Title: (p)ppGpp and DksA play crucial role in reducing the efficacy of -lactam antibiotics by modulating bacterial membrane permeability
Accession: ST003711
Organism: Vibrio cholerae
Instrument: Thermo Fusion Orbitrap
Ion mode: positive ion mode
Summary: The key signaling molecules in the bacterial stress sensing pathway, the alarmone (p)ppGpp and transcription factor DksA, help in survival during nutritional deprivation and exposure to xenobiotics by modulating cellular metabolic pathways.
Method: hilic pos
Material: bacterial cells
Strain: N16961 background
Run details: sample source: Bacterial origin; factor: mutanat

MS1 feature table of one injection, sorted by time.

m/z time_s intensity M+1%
244.2636 1220 8.7e3 -
203.0855 1220 8.1e3 -
172.1445 1220 7.7e3 -
761.2202 1220 6.5e3 -
361.9816 1220 4.9e3 -
374.7439 1220 4.7e3 -
226.8208 1222 1.5e4 -
376.6837 1222 1.0e4 -
366.7307 1222 9.0e3 -
132.1019 1222 5.2e3 -
312.7615 1222 4.5e3 -
144.1384 1223 1.3e4 -
458.6290 1223 8.0e3 -
173.1285 1223 5.9e3 -
219.1743 1223 5.9e3 -
258.2792 1225 1.8e4 -
684.6140 1225 6.7e3 -
127.1230 1225 6.6e3 -
383.2250 1225 5.8e3 -
235.1904 1225 5.0e3 -
564.9280 1225 4.5e3 -
500.6270 1225 4.5e3 -
584.9330 1227 5.2e4 -
244.7919 1227 1.6e4 -
603.9277 1227 1.3e4 35
168.8622 1227 1.1e4 -
304.7480 1227 6.9e3 -
410.7203 1227 6.5e3 -
586.9334 1227 6.3e3 -
525.8963 1227 6.1e3 -
460.6264 1227 5.2e3 -
334.7903 1227 5.2e3 -
200.1838 1227 4.4e3 -
384.6964 1229 1.3e4 -
832.2407 1229 1.1e4 -
426.6944 1229 7.0e3 -
115.0503 1229 5.9e3 -
246.7897 1229 5.7e3 -
249.1962 1229 5.4e3 -
300.7534 1230 1.3e4 -
96.9278 1230 8.8e3 -
424.6969 1230 7.4e3 -
532.5616 1230 6.7e3 -
276.2533 1230 6.5e3 -
441.6373 1230 5.8e3 -
252.8056 1230 5.4e3 -
538.1627 1230 4.8e3 -
286.2377 1230 4.6e3 -
94.9297 1232 4.5e4 -
218.1539 1232 4.3e3 -
268.2384 1234 1.7e4 -
250.8079 1234 1.6e4 -
316.7274 1234 1.5e4 -
378.6810 1234 6.7e3 -
705.5432 1234 5.8e3 -
456.6317 1234 5.0e3 -
137.1074 1234 4.8e3 -
352.7617 1234 4.4e3 -
334.1122 1236 1.9e4 -
833.2416 1236 8.6e3 -
360.7093 1236 7.2e3 -
772.2740 1236 4.9e3 -
331.7617 1236 4.6e3 -
390.6600 1237 6.9e3 -
227.2118 1237 6.7e3 -
562.6274 1237 6.7e3 -
676.4028 1237 6.0e3 -
600.4723 1237 4.5e3 -
254.2227 1239 2.8e4 -
318.7248 1239 1.8e4 -
247.1805 1239 1.1e4 -
450.6162 1239 5.8e3 -
534.5590 1239 5.5e3 -
118.0944 1241 5.3e3 -
213.1961 1243 1.3e4 -
133.0860 1243 4.6e3 -
566.9223 1245 5.4e4 38
607.9489 1245 4.1e4 -
626.9436 1245 3.5e4 46
240.2070 1245 2.2e4 -
602.9439 1245 1.9e4 -
582.9387 1245 1.3e4 -
561.9170 1245 8.7e3 -
226.1590 1245 5.6e3 -
199.0012 1246 3.4e4 -
209.2012 1246 7.3e3 -
155.9743 1248 2.1e4 -
394.6551 1248 5.6e3 -
134.0635 1248 5.3e3 -
268.1041 1248 4.8e3 -
116.0707 1248 4.6e3 -
197.0008 1250 2.2e4 -
200.9966 1250 1.4e4 -
157.1699 1250 5.5e3 -
381.2174 1250 5.3e3 -
761.2196 1250 4.3e3 -
172.1526 1252 6.9e3 -
347.3156 1252 5.7e3 -
153.1274 1252 5.6e3 -
448.2542 1252 5.1e3 -
157.9746 1252 5.0e3 -
524.5457 1252 4.2e3 -
226.1914 1253 3.8e4 17
212.1178 1253 9.0e3 -
608.4919 1253 5.4e3 -
629.4898 1255 5.6e3 -
361.9815 1255 5.0e3 -
185.1649 1257 1.7e4 -
212.1184 1257 8.6e3 -
297.1687 1257 4.3e3 -
182.1903 1259 1.3e4 -
269.8137 1259 6.0e3 -
330.9488 1259 5.3e3 -
390.7290 1259 4.4e3 -
114.0663 1259 4.4e3 -
139.0754 1261 4.5e3 -
206.1540 1262 7.7e3 -
424.3635 1262 5.0e3 -
703.4221 1264 5.5e3 -
235.1905 1264 4.8e3 -
400.6414 1264 4.7e3 -
403.6970 1264 4.6e3 -
712.3457 1264 4.3e3 -
822.7547 1266 5.0e3 -
212.1758 1268 1.9e4 -
589.5023 1268 7.7e3 -
624.9496 1268 5.8e3 -
557.5544 1268 4.7e3 -
314.7989 1269 5.7e3 -
308.2333 1269 5.0e3 -
327.0082 1269 4.7e3 -
586.4970 1269 4.6e3 -
155.1543 1271 7.2e3 -
123.0918 1271 7.1e3 -
701.4255 1271 4.2e3 -
192.1747 1275 6.1e3 -
329.7646 1275 5.8e3 -
705.4196 1275 5.0e3 -
217.1071 1275 4.7e3 -
246.1602 1275 4.5e3 -
721.3933 1276 6.5e3 -
259.2130 1276 4.8e3 -
794.7233 1276 4.7e3 -
512.5777 1276 4.5e3 -
532.5618 1276 4.3e3 -
198.1601 1278 5.6e3 -
351.3299 1278 5.6e3 -
627.4925 1278 5.6e3 -
680.3978 1278 5.4e3 -
347.3158 1278 4.9e3 -
735.3698 1278 4.6e3 -
112.0507 1278 4.4e3 -
215.1254 1280 6.5e3 -
659.4402 1280 6.2e3 -
663.4353 1280 5.6e3 -
461.0569 1280 5.0e3 -
226.1802 1280 4.9e3 -
698.3691 1282 5.5e3 -
226.1590 1282 5.3e3 -
99.1170 1282 5.0e3 -
232.1444 1284 4.7e3 -
342.6832 1284 4.6e3 -
717.3985 1285 4.9e3 -
132.1020 1285 4.3e3 -
192.1383 1287 1.5e4 -
557.5541 1287 6.2e3 -
388.7315 1287 5.8e3 -
567.5365 1287 5.6e3 -
286.2378 1287 5.1e3 -
115.0503 1287 4.3e3 -
384.3473 1289 4.4e3 -
607.9492 1291 5.7e4 51
566.9224 1291 5.2e4 46
603.9277 1291 4.0e4 -
570.9169 1291 3.5e4 -
178.1227 1291 3.4e4 13
602.9440 1291 3.2e4 -
645.9381 1291 2.9e4 -
588.9276 1291 2.3e4 -
564.9279 1291 2.1e4 -
525.8957 1291 2.0e4 -
630.9379 1291 1.9e4 -
585.9174 1291 1.4e4 -
644.9543 1291 1.4e4 -
587.9440 1291 9.4e3 -
605.9552 1291 8.8e3 -
953.2011 1291 6.2e3 -
190.8232 1291 4.9e3 -
582.9389 1292 1.8e4 -
382.6700 1292 6.6e3 -
240.8662 1292 6.2e3 -
251.9812 1292 5.9e3 -
153.1275 1292 4.6e3 -
72.0809 1294 5.4e3 -
89.0599 1294 5.2e3 -
663.4350 1296 5.1e3 -
563.9435 1296 4.7e3 -
584.4735 1296 4.5e3 -
922.3608 1296 4.2e3 -
425.6632 1298 5.2e3 -
